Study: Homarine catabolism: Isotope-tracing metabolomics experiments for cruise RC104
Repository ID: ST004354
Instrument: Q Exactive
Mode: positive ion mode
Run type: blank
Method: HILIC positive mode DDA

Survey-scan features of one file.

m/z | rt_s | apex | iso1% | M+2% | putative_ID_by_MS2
432.2377 | 83 | 4.9e4 | 24 | 23 |
406.2103 | 84 | 4.6e4 | 18 | - |
410.1653 | 86 | 6.6e4 | 16 | - |
243.1827 | 86 | 4.2e4 | - | - |
326.2533 | 86 | 2.9e4 | 19 | - |
309.2268 | 87 | 3.9e4 | 17 | - | C15H33O6+
426.1965 | 87 | 2.9e4 | 19 | - |
382.1704 | 90 | 3.7e4 | 20 | - | C15H28NO10+
338.1442 | 92 | 4.8e5 | 12 | - | C13H24NO9+
366.1755 | 92 | 8.8e4 | 18 | - |
343.0996 | 92 | 4.1e4 | 14 | - |
320.1700 | 96 | 2.8e5 | 16 | - | C14H26NO7+
322.1857 | 96 | 2.1e5 | 17 | - |
316.2115 | 96 | 5.7e4 | 16 | - | C16H30NO5+
276.1439 | 96 | 2.7e4 | - | - |
266.1595 | 98 | 4.7e5 | 11 | - | C11H24NO6+
249.1330 | 98 | 2.3e5 | 13 | - | C11H21O6+
99.0444 | 98 | 2.1e5 | 5 | - |
350.2169 | 98 | 1.9e5 | 18 | - |
287.1486 | 98 | 1.7e5 | 15 | - | C14H23O6+
217.1068 | 98 | 7.8e4 | - | - |
370.2067 | 98 | 6.2e4 | 15 | - |
322.1492 | 98 | 4.6e4 | 15 | - |
211.0963 | 98 | 3.6e4 | - | - |
234.1334 | 98 | 3.4e4 | - | - |
323.1696 | 99 | 2.8e4 | - | - |
251.1850 | 101 | 5.6e4 | - | - |
350.1805 | 101 | 4.3e4 | - | - |
240.1440 | 102 | 1.9e5 | 9 | - |
338.1804 | 102 | 1.5e5 | 16 | - |
223.1174 | 102 | 1.0e5 | 10 | - | C9H19O6+
229.1069 | 102 | 7.5e4 | 15 | - |
274.2737 | 102 | 4.3e4 | 18 | - |
84.0578 | 102 | 2.7e4 | - | - |
394.2067 | 104 | 3.8e4 | - | - |
270.1908 | 104 | 3.1e4 | - | - |
328.1962 | 105 | 4.3e4 | 20 | - | C13H30NO8+
99.0920 | 107 | 4.6e5 | 5 | - | C5H11N2+
156.1382 | 108 | 1.9e5 | 9 | - |
193.1433 | 108 | 5.9e4 | - | - |
210.1698 | 108 | 4.0e4 | - | - |
326.1805 | 108 | 3.0e4 | - | - |
198.1851 | 110 | 1.4e5 | 14 | - | C12H24NO+
135.1015 | 110 | 8.3e4 | - | - |
184.1694 | 110 | 3.6e4 | - | - | C11H22NO+
284.1700 | 111 | 3.6e5 | 11 | - | C11H26NO7+
267.1435 | 111 | 1.8e5 | 13 | - | C11H23O7+
117.0548 | 111 | 6.0e4 | - | - |
354.1754 | 111 | 4.5e4 | - | - | C14H28NO9+
352.1597 | 113 | 3.3e4 | - | - |
328.2590 | 113 | 2.8e4 | - | - |
344.2274 | 114 | 8.3e4 | 19 | - | C14H30O8 [M+NH4]+
215.1752 | 114 | 7.6e4 | 15 | - |
196.1695 | 114 | 3.9e4 | - | - |
283.1747 | 116 | 4.6e4 | - | - |
300.2012 | 117 | 1.4e5 | 13 | - | C12H26O7 [M+NH4]+
296.1700 | 117 | 3.0e4 | - | - |
167.1065 | 120 | 5.0e4 | - | - | C10H15O2+
172.1330 | 120 | 4.1e4 | - | - |
272.1852 | 120 | 3.3e4 | - | - | C14H26NO4+
239.1485 | 122 | 2.1e5 | 10 | - |
100.0760 | 123 | 3.3e5 | - | - | C5H10NO+
256.1750 | 123 | 1.6e5 | 11 | - |
302.1957 | 125 | 8.8e4 | 18 | - |
394.1702 | 125 | 4.1e4 | 22 | - |
216.1592 | 125 | 3.7e4 | - | - |
218.2112 | 126 | 3.8e4 | - | - |
191.0912 | 126 | 3.3e4 | - | - |
152.1279 | 126 | 3.3e4 | - | - |
157.1334 | 129 | 3.2e4 | - | - |
195.1225 | 130 | 1.0e7 | 9 | 1 |
212.1489 | 130 | 2.8e6 | 9 | 1 |
133.0858 | 130 | 2.9e5 | 7 | - |
240.1802 | 130 | 2.2e5 | 11 | - |
177.1119 | 130 | 1.7e5 | 8 | - |
130.0862 | 130 | 1.5e5 | 6 | - |
89.0601 | 130 | 1.2e5 | 6 | - |
453.3429 | 130 | 1.2e5 | 26 | - | C24H45N4O4+
173.1283 | 130 | 6.5e4 | - | - |
282.1543 | 130 | 4.0e4 | - | - |
84.0579 | 130 | 3.9e4 | - | - |
246.2060 | 130 | 2.9e4 | - | - |
352.1960 | 132 | 7.7e4 | 15 | - |
289.1277 | 132 | 5.8e4 | 13 | - | C13H21O7+
217.1043 | 132 | 5.2e4 | - | - |
340.2589 | 133 | 1.3e5 | 17 | - |
356.1909 | 133 | 8.3e4 | 19 | - | C14H30NO9+
324.1648 | 133 | 5.5e4 | - | - |
283.1383 | 135 | 4.7e4 | - | - |
300.1648 | 136 | 8.5e4 | 14 | - | C11H26NO8+
117.1023 | 136 | 4.5e4 | - | - |
114.0915 | 139 | 4.2e6 | 7 | - | C6H12NO+
199.0399 | 139 | 6.0e4 | - | - |
292.1750 | 140 | 7.4e4 | 13 | - |
229.1068 | 140 | 5.2e4 | - | - |
264.1438 | 140 | 4.0e4 | - | - |
275.1121 | 140 | 3.7e4 | - | - |
310.1492 | 140 | 3.1e4 | - | - |
324.2276 | 140 | 2.7e4 | - | - |
227.1751 | 142 | 6.6e5 | 14 | - | C12H23N2O2+
